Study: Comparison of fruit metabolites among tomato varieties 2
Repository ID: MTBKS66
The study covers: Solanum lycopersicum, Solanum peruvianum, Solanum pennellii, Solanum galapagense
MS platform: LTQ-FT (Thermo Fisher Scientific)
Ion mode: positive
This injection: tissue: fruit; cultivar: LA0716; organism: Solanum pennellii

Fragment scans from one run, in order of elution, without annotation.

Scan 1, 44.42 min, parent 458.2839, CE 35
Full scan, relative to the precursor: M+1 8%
{"msms": [[155.069, 46], [197.020, 390], [198.140, 377], [215.054, 48], [282.114, 41], [285.251, 334], [286.254, 342], [351.914, 69], [369.238, 206], [370.230, 999]]}

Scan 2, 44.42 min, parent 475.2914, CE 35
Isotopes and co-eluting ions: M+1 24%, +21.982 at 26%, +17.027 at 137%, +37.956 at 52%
{"msms": [[169.203, 249], [195.079, 303], [222.096, 296], [259.218, 252], [287.105, 283], [386.472, 253], [447.786, 392], [457.414, 999], [458.251, 304], [466.795, 857]]}

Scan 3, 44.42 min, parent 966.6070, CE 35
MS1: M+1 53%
{"msms": [[431.492, 222], [570.832, 496], [592.371, 529], [684.373, 901], [849.946, 762], [852.937, 437], [853.659, 999], [862.266, 285], [881.478, 436], [938.213, 240]]}

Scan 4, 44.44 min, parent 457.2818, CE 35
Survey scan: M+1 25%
{"msms": [[155.120, 50], [197.084, 667], [215.035, 78], [266.989, 31], [281.029, 45], [285.069, 585], [350.916, 137], [355.259, 29], [369.209, 999]]}

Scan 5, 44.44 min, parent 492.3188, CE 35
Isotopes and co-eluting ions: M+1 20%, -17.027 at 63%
{"msms": [[284.863, 40], [313.248, 234], [350.349, 31], [351.893, 59], [368.969, 34], [381.173, 50], [386.961, 226], [455.675, 31], [456.914, 999], [474.426, 76]]}

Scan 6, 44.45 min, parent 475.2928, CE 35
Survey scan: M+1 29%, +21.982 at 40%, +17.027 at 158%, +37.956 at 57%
{"msms": [[195.117, 631], [223.156, 461], [294.044, 293], [315.733, 304], [383.129, 329], [415.338, 999], [434.242, 600], [457.189, 951], [458.282, 462], [466.923, 564]]}

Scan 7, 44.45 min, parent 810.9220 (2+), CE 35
{"msms": [[665.817, 80], [679.775, 320], [680.446, 246], [722.384, 79], [736.566, 999], [737.414, 121], [788.091, 206], [793.235, 84], [1164.517, 171], [1165.583, 111]]}

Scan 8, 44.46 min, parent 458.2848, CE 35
{"msms": [[196.993, 576], [198.143, 370], [261.017, 94], [285.234, 548], [286.179, 455], [351.714, 97], [369.238, 286], [370.290, 999], [376.697, 139], [440.393, 92]]}

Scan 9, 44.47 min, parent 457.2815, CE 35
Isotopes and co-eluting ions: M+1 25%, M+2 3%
{"msms": [[155.148, 56], [183.062, 42], [197.017, 690], [215.034, 55], [281.002, 66], [285.114, 662], [299.146, 46], [350.794, 126], [355.175, 80], [369.240, 999]]}

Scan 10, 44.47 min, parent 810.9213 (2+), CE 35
{"msms": [[666.043, 247], [679.842, 487], [680.563, 397], [722.971, 142], [736.300, 999], [736.957, 772], [787.850, 184], [1164.422, 265], [1165.479, 158], [1221.520, 131]]}

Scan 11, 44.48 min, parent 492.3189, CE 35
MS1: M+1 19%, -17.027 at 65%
{"msms": [[215.155, 44], [299.225, 108], [313.134, 142], [350.955, 38], [351.972, 69], [373.238, 40], [386.935, 513], [456.218, 93], [456.934, 999], [474.277, 57]]}

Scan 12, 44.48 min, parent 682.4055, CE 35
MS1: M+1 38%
{"msms": [[285.144, 815], [383.249, 103], [397.096, 36], [467.390, 272], [468.393, 151], [484.020, 194], [484.902, 999], [486.244, 21], [519.980, 57]]}

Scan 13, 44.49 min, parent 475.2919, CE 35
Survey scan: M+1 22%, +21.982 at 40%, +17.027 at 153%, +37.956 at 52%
{"msms": [[195.113, 455], [309.351, 236], [345.152, 217], [371.173, 342], [387.362, 335], [403.413, 319], [407.343, 319], [457.301, 999], [458.343, 524], [460.238, 223]]}

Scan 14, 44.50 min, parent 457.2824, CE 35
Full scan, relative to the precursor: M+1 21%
{"msms": [[155.078, 67], [183.125, 116], [197.076, 780], [215.016, 59], [280.943, 83], [285.187, 631], [299.146, 99], [350.846, 143], [355.152, 157], [369.209, 999]]}

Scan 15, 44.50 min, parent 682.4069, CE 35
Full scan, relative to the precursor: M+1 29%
{"msms": [[285.217, 807], [383.367, 72], [384.299, 48], [397.132, 36], [467.405, 341], [468.425, 201], [484.213, 267], [484.939, 999], [485.857, 44], [519.933, 82]]}

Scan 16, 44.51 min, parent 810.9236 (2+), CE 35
{"msms": [[665.847, 147], [680.072, 898], [723.085, 156], [736.293, 999], [736.982, 897], [787.904, 185], [788.725, 158], [793.175, 134], [1164.497, 285], [1165.580, 148]]}

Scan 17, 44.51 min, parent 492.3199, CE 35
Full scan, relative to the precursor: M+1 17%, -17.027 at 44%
{"msms": [[215.125, 61], [285.243, 52], [299.195, 249], [313.202, 122], [369.159, 124], [373.081, 67], [387.027, 999], [456.296, 135], [457.044, 787], [474.689, 44]]}

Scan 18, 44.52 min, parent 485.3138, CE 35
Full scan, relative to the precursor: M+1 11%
{"msms": [[183.001, 76], [197.085, 378], [229.052, 46], [276.063, 82], [285.014, 384], [312.920, 88], [357.224, 176], [397.215, 999], [443.218, 112], [467.397, 195]]}

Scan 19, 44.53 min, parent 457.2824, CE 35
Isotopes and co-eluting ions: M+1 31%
{"msms": [[155.195, 107], [183.056, 101], [197.010, 973], [280.973, 79], [285.137, 531], [299.099, 221], [336.863, 69], [350.855, 106], [355.164, 225], [369.271, 999]]}

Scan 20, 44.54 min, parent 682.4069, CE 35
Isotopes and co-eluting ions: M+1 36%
{"msms": [[285.290, 939], [383.357, 141], [384.427, 40], [467.442, 595], [468.487, 301], [483.524, 42], [484.195, 230], [484.924, 999], [486.052, 78], [519.984, 74]]}

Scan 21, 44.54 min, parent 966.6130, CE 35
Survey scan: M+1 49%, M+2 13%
{"msms": [[593.482, 547], [609.439, 417], [685.580, 331], [749.558, 892], [750.506, 566], [852.651, 623], [872.358, 353], [878.770, 331], [880.647, 363], [881.451, 999]]}

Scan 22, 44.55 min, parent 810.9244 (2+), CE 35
{"msms": [[680.066, 488], [722.656, 144], [736.571, 999], [737.374, 128], [788.100, 186], [792.851, 80], [793.550, 100], [1065.415, 83], [1164.489, 192], [1165.577, 96]]}

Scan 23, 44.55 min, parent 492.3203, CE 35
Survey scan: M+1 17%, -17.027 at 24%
{"msms": [[215.174, 54], [299.182, 390], [313.120, 36], [355.138, 42], [369.229, 135], [372.956, 70], [381.263, 44], [387.000, 999], [456.346, 119], [457.051, 518]]}

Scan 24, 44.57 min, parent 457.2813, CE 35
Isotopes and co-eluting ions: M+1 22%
{"msms": [[183.119, 89], [197.036, 886], [210.995, 80], [215.069, 76], [280.869, 93], [285.107, 504], [299.155, 235], [351.070, 112], [355.254, 339], [369.217, 999]]}

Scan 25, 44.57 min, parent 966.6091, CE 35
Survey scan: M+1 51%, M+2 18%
{"msms": [[497.199, 542], [592.429, 555], [683.524, 531], [686.520, 737], [740.634, 608], [824.327, 720], [852.250, 464], [853.974, 510], [862.363, 999], [881.536, 489]]}

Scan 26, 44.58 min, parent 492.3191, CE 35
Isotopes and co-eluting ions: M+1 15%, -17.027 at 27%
{"msms": [[281.038, 51], [284.957, 42], [299.204, 507], [351.329, 38], [369.303, 80], [373.147, 100], [386.364, 66], [387.070, 999], [456.198, 64], [457.005, 506]]}

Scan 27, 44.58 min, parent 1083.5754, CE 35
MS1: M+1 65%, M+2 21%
{"msms": [[496.363, 410], [647.276, 551], [725.357, 722], [755.664, 263], [786.595, 594], [873.453, 529], [881.380, 299], [951.704, 296], [1012.209, 999], [1055.661, 463]]}

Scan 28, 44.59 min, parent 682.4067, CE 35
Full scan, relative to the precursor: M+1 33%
{"msms": [[285.135, 611], [383.275, 186], [384.288, 50], [393.348, 55], [401.107, 49], [467.430, 795], [468.435, 484], [483.995, 47], [484.851, 999], [486.242, 178]]}

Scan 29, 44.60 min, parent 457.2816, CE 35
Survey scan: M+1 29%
{"msms": [[197.062, 863], [215.067, 61], [267.108, 59], [280.923, 95], [285.120, 469], [299.106, 236], [337.090, 54], [350.827, 75], [355.148, 300], [369.187, 999]]}

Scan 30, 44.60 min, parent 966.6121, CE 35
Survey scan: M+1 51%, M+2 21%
{"msms": [[592.704, 829], [683.799, 519], [686.292, 999], [699.175, 606], [767.245, 565], [852.643, 965], [853.564, 549], [862.310, 517], [863.592, 475], [880.685, 598]]}
